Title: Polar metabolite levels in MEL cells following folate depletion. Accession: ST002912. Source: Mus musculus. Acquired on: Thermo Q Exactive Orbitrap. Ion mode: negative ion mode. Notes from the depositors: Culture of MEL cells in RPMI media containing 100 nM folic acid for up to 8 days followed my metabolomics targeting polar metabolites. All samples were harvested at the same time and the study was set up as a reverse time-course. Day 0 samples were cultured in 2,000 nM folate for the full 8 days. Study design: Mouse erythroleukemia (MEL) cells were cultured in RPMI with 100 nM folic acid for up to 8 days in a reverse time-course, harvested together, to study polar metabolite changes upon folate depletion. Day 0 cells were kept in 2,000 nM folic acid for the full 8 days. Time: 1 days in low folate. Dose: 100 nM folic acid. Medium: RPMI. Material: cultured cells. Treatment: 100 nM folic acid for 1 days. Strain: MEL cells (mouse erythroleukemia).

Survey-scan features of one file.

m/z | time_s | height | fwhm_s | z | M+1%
100.991 | 1166 | 1.3e5 | 13 | - | -
830.054 | 1166 | 1.0e5 | 7 | - | -
865.378 | 1166 | 9.6e4 | 7 | - | -
188.872 | 1166 | 8.0e4 | 11 | - | -
356.376 | 1166 | 7.6e4 | 14 | - | -
134.986 | 1168 | 2.2e5 | 24 | - | -
726.753 | 1168 | 2.0e5 | 11 | - | -
587.800 | 1168 | 1.8e5 | 13 | - | -
779.736 | 1168 | 1.6e5 | 14 | - | -
288.888 | 1168 | 7.2e4 | 16 | - | -
84.991 | 1168 | 3.5e4 | 10 | - | -
673.772 | 1169 | 2.7e5 | 9 | - | -
640.783 | 1169 | 2.5e5 | 13 | 1 | 29
693.767 | 1169 | 2.4e5 | 17 | - | -
342.884 | 1169 | 1.9e5 | 10 | - | -
946.671 | 1169 | 1.9e5 | 10 | - | -
799.732 | 1169 | 1.7e5 | 11 | - | -
567.804 | 1169 | 1.6e5 | 19 | - | -
832.716 | 1169 | 1.5e5 | 10 | - | -
180.958 | 1169 | 1.4e5 | 21 | - | -
160.965 | 1169 | 7.1e4 | 23 | - | -
241.218 | 1169 | 7.1e4 | 16 | - | -
668.766 | 1169 | 6.3e4 | 12 | - | -
620.787 | 1170 | 2.8e5 | 14 | - | -
461.838 | 1170 | 1.2e5 | 11 | - | -
140.966 | 1170 | 1.1e5 | 29 | - | -
808.066 | 1170 | 1.1e5 | 6 | - | -
409.358 | 1170 | 7.9e4 | 10 | - | -
134.048 | 1170 | 7.5e4 | 7 | - | -
524.807 | 1170 | 6.6e4 | 6 | - | -
188.923 | 1170 | 5.4e4 | 6 | - | -
292.909 | 1170 | 4.8e4 | 16 | - | -
628.774 | 1172 | 5.1e5 | 10 | 1 | 12
562.801 | 1172 | 4.3e5 | 12 | - | -
840.707 | 1172 | 3.1e5 | 9 | - | -
734.739 | 1172 | 2.7e5 | 9 | - | -
116.929 | 1172 | 1.9e5 | 19 | - | -
648.770 | 1172 | 1.7e5 | 9 | - | -
681.759 | 1172 | 1.6e5 | 6 | - | -
500.826 | 1172 | 1.5e5 | 12 | - | -
754.738 | 1172 | 1.0e5 | 6 | - | -
595.787 | 1172 | 1.0e5 | 7 | - | -
302.891 | 1172 | 1.0e5 | 20 | - | -
469.825 | 1172 | 7.4e4 | 7 | - | -
709.741 | 1172 | 5.1e4 | 7 | - | -
163.062 | 1172 | 3.8e4 | 15 | - | -
265.148 | 1172 | 3.2e4 | 13 | - | -
284.899 | 1173 | 2.6e5 | 13 | - | -
689.746 | 1173 | 8.7e4 | 7 | - | -
575.790 | 1173 | 8.5e4 | 9 | - | -
787.722 | 1173 | 7.9e4 | 7 | - | -
293.899 | 1173 | 7.3e4 | 12 | - | -
326.910 | 1173 | 7.3e4 | 9 | - | -
656.758 | 1173 | 7.1e4 | 7 | - | -
392.882 | 1173 | 6.8e4 | 7 | - | -
962.645 | 1173 | 6.6e4 | 7 | - | -
178.976 | 1173 | 5.0e4 | 17 | - | -
194.953 | 1173 | 4.8e4 | 14 | - | -
583.777 | 1173 | 4.4e4 | 6 | - | -
664.744 | 1173 | 4.3e4 | 6 | - | -
234.945 | 1173 | 3.8e4 | 9 | - | -
363.861 | 1175 | 3.1e5 | 9 | - | -
135.030 | 1175 | 1.8e5 | 26 | - | -
856.680 | 1175 | 1.6e5 | 7 | - | -
750.715 | 1175 | 1.3e5 | 7 | - | -
636.761 | 1175 | 1.2e5 | 6 | - | -
742.726 | 1175 | 6.0e4 | 6 | - | -
477.813 | 1175 | 5.7e4 | 6 | - | -
328.889 | 1175 | 5.3e4 | 9 | - | -
424.830 | 1176 | 2.7e5 | 7 | - | -
288.896 | 1176 | 2.5e5 | 12 | - | -
644.748 | 1176 | 2.3e5 | 9 | - | -
578.775 | 1176 | 2.2e5 | 12 | - | -
371.848 | 1176 | 2.1e5 | 6 | - | -
660.722 | 1176 | 1.5e5 | 6 | - | -
766.689 | 1176 | 1.3e5 | 6 | - | -
516.800 | 1176 | 1.1e5 | 9 | - | -
286.917 | 1176 | 1.1e5 | 10 | - | -
391.844 | 1176 | 9.7e4 | 7 | - | -
474.807 | 1176 | 8.3e4 | 9 | - | -
872.654 | 1176 | 8.1e4 | 7 | - | -
348.876 | 1176 | 5.6e4 | 10 | - | -
410.836 | 1176 | 4.5e4 | 9 | - | -
180.933 | 1176 | 3.8e4 | 7 | - | -
538.781 | 1178 | 4.5e5 | 10 | - | -
178.935 | 1178 | 4.3e5 | 15 | - | -
488.784 | 1178 | 3.6e5 | 7 | - | -
554.757 | 1178 | 3.0e5 | 9 | - | -
187.935 | 1178 | 1.5e5 | 10 | - | -
220.945 | 1178 | 1.5e5 | 13 | - | -
282.904 | 1178 | 1.3e5 | 13 | - | -
594.749 | 1178 | 1.3e5 | 9 | - | -
532.773 | 1178 | 1.2e5 | 7 | - | -
676.698 | 1178 | 1.2e5 | 4 | - | -
379.835 | 1178 | 8.7e4 | 6 | - | -
253.907 | 1178 | 8.3e4 | 9 | - | -
388.869 | 1178 | 7.5e4 | 10 | - | -
388.854 | 1178 | 7.2e4 | 9 | - | -
138.947 | 1178 | 7.1e4 | 12 | - | -
556.755 | 1178 | 6.7e4 | 6 | - | -
